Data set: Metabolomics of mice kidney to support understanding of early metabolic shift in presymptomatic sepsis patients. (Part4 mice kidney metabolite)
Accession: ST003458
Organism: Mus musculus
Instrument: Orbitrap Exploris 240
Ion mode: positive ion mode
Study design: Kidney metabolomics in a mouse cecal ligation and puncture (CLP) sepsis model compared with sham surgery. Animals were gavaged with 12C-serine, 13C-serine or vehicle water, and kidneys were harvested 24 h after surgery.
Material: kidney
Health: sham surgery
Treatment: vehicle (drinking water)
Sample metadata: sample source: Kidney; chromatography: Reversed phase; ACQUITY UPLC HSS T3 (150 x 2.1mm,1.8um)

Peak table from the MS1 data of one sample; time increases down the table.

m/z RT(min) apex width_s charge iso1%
376.224 7.08 6.0e5 3 - -
721.367 7.08 5.8e5 3 - -
690.904 7.08 4.4e5 3 - -
325.222 7.08 4.4e5 5 - -
453.344 7.08 4.1e5 3 - -
911.188 7.08 3.2e5 3 - -
847.962 7.08 2.8e5 5 - -
863.447 7.08 2.3e5 4 - -
782.107 7.08 2.1e5 5 - -
123.080 7.08 1.7e5 13 - -
953.012 7.08 1.4e5 3 2 100
769.426 7.09 1.7e6 3 - -
865.480 7.09 1.7e6 3 - -
769.335 7.09 1.7e6 3 1 30
845.867 7.09 1.6e6 3 2 53
768.971 7.09 1.0e6 4 - -
489.315 7.09 9.8e5 3 2 43
506.830 7.09 9.1e5 3 - -
769.517 7.09 8.9e5 3 - -
705.140 7.09 7.2e5 4 - -
838.424 7.09 6.3e5 3 2 91
771.061 7.09 6.1e5 3 - -
705.058 7.09 5.8e5 3 3 73
939.739 7.09 5.8e5 4 3 131
704.973 7.09 5.7e5 2 3 73
845.667 7.09 5.2e5 4 - -
705.224 7.09 5.1e5 3 - -
848.365 7.09 4.9e5 3 - -
769.607 7.09 4.8e5 3 - -
848.065 7.09 4.5e5 3 - -
723.400 7.09 4.3e5 3 - -
848.264 7.09 4.1e5 4 - -
770.878 7.09 4.0e5 3 - -
939.629 7.09 3.9e5 3 3 232
699.558 7.09 2.9e5 3 - -
856.453 7.09 2.7e5 5 - -
762.410 7.09 2.7e5 4 - -
771.150 7.09 2.4e5 4 - -
616.389 7.09 2.2e5 3 3 100
86.096 7.11 1.0e6 5 - -
845.766 7.11 9.3e5 3 2 137
939.851 7.11 8.8e5 4 - -
670.700 7.11 8.7e5 3 - -
812.941 7.11 8.2e5 3 2 103
146.060 7.11 7.4e5 3 - -
824.711 7.11 6.6e5 3 1 76
846.467 7.11 6.5e5 3 - -
940.183 7.11 6.0e5 4 - -
708.933 7.11 5.5e5 3 - -
848.166 7.11 4.8e5 3 - -
768.878 7.11 4.7e5 4 - -
846.569 7.11 3.6e5 5 - -
726.435 7.11 3.6e5 3 2 64
771.243 7.11 3.5e5 3 - -
358.270 7.11 2.8e5 7 - -
811.453 7.11 2.8e5 3 - -
699.727 7.11 2.4e5 3 - -
804.570 7.11 2.0e5 5 - -
449.276 7.11 2.0e5 3 - -
116.986 7.11 1.8e5 52 - -
824.962 7.12 1.2e6 3 2 61
825.212 7.12 1.2e6 3 - -
88.021 7.12 8.3e5 3 - -
511.328 7.12 7.8e5 3 2 58
285.131 7.12 4.8e5 3 - -
774.057 7.12 4.7e5 4 - -
796.109 7.12 3.8e5 4 3 116
167.107 7.12 3.7e5 25 - -
781.044 7.12 1.9e5 3 - -
227.128 7.12 1.7e5 13 - -
264.873 7.12 1.4e5 25 - -
971.522 7.13 1.3e6 3 - -
146.118 7.13 1.2e6 5 - -
776.618 7.13 1.2e6 3 1 47
777.419 7.13 1.1e6 3 - -
970.521 7.13 1.1e6 3 - -
647.516 7.13 9.0e5 3 - -
647.683 7.13 7.8e5 3 - -
228.232 7.13 6.8e5 3 - -
794.237 7.13 3.7e5 3 - -
694.044 7.13 3.3e5 3 - -
845.917 7.14 1.7e6 3 2 93
529.300 7.14 1.5e6 3 - -
895.093 7.14 1.2e6 3 - -
745.410 7.14 1.1e6 3 1 62
564.281 7.14 1.1e6 3 3 109
533.341 7.14 9.0e5 3 2 55
895.292 7.14 8.9e5 3 - -
894.291 7.14 8.0e5 3 - -
821.208 7.14 7.7e5 3 - -
297.158 7.14 7.0e5 5 - -
794.038 7.14 5.5e5 3 - -
280.238 7.14 5.5e5 3 - -
770.428 7.14 4.9e5 4 - -
793.838 7.14 4.5e5 3 - -
691.532 7.14 4.0e5 3 - -
806.623 7.14 3.3e5 4 3 175
780.399 7.14 3.1e5 3 - -
639.640 7.14 2.8e5 3 - -
905.479 7.14 2.2e5 3 - -
754.395 7.14 2.1e5 5 - -
638.691 7.15 1.7e6 3 3 91
821.709 7.15 1.3e6 3 - -
627.689 7.15 9.4e5 3 3 109
555.354 7.15 9.0e5 2 2 46
807.454 7.15 7.5e5 3 - -
335.134 7.15 6.1e5 3 - -
219.138 7.15 6.1e5 3 - -
229.143 7.15 5.2e5 3 - -
301.162 7.15 5.0e5 3 - -
373.090 7.15 4.7e5 3 - -
639.496 7.15 4.3e5 3 - -
366.176 7.15 4.3e5 3 - -
749.574 7.15 4.0e5 3 - -
807.701 7.15 3.6e5 3 - -
724.402 7.15 3.3e5 5 - -
269.136 7.15 2.7e5 3 - -
843.829 7.15 2.7e5 5 2 147
84.960 7.15 2.5e5 108 - -
806.787 7.15 2.5e5 3 - -
128.107 7.15 1.9e5 3 - -
697.898 7.16 1.4e6 3 2 55
750.406 7.16 1.0e6 3 - -
697.648 7.16 9.4e5 3 2 123
229.227 7.16 9.1e5 3 - -
675.366 7.16 8.0e5 3 - -
675.567 7.16 7.9e5 4 - -
688.471 7.16 6.4e5 3 - -
675.467 7.16 5.7e5 3 - -
688.573 7.16 4.1e5 3 - -
844.206 7.16 4.1e5 3 - -
241.141 7.16 3.6e5 3 - -
169.122 7.16 3.4e5 6 - -
860.087 7.16 3.2e5 5 - -
675.767 7.16 2.9e5 3 - -
688.171 7.16 2.6e5 3 - -
844.459 7.16 2.5e5 3 - -
716.611 7.16 2.3e5 3 - -
137.096 7.16 1.7e5 3 - -
750.518 7.17 1.2e6 3 - -
577.852 7.17 1.0e6 2 - -
750.295 7.17 7.7e5 4 3 137
577.367 7.17 6.7e5 3 - -
764.745 7.17 6.1e5 3 - -
844.081 7.17 5.9e5 3 - -
750.742 7.17 5.7e5 3 - -
688.371 7.17 5.7e5 4 - -
764.634 7.17 5.3e5 3 3 78
321.131 7.17 5.2e5 3 - -
764.858 7.17 5.0e5 3 - -
223.130 7.17 4.5e5 5 - -
830.356 7.17 4.4e5 3 - -
765.080 7.17 3.0e5 3 3 102
81.070 7.17 2.0e5 3 - -
834.442 7.18 1.2e6 3 2 85
599.381 7.18 6.5e5 3 - -
556.631 7.18 6.4e5 3 3 86
863.128 7.18 5.7e5 3 3 125
562.541 7.18 5.7e5 3 - -
107.085 7.18 5.0e5 5 - -
750.185 7.18 4.3e5 3 - -
830.456 7.18 4.0e5 5 - -
823.256 7.18 4.0e5 3 - -
830.257 7.18 4.0e5 3 - -
830.557 7.18 3.7e5 3 - -
755.056 7.18 3.0e5 4 - -
823.089 7.18 2.9e5 4 3 137
716.720 7.18 2.7e5 4 - -
163.075 7.18 2.4e5 5 - -
754.962 7.18 2.4e5 4 - -
965.493 7.18 2.3e5 3 - -
168.138 7.18 2.1e5 4 - -
211.133 7.18 1.8e5 13 - -
173.117 7.18 1.6e5 3 - -
647.598 7.19 1.4e6 3 2 107
701.152 7.19 1.4e6 3 2 128
749.384 7.19 8.5e5 3 3 117
344.255 7.19 8.3e5 3 - -
733.173 7.19 5.1e5 3 - -
732.950 7.19 5.0e5 3 3 68
562.290 7.19 4.8e5 3 2 80
736.391 7.19 4.6e5 3 2 98
366.237 7.19 4.0e5 3 - -
705.652 7.19 3.9e5 3 - -
688.801 7.19 3.0e5 3 - -
824.693 7.19 2.9e5 3 - -
777.533 7.19 2.9e5 4 - -
806.185 7.19 2.7e5 4 - -
777.311 7.19 2.7e5 3 - -
163.977 7.19 1.9e5 158 - -
677.367 7.20 1.7e6 3 1 42
699.348 7.20 9.0e5 3 - -
710.987 7.20 9.0e5 3 - -
711.189 7.20 8.2e5 3 - -
711.088 7.20 8.1e5 3 - -
710.889 7.20 7.9e5 3 2 49
840.227 7.20 7.0e5 3 2 61
672.584 7.20 6.0e5 3 - -
672.384 7.20 5.7e5 3 - -
790.208 7.20 5.6e5 3 - -
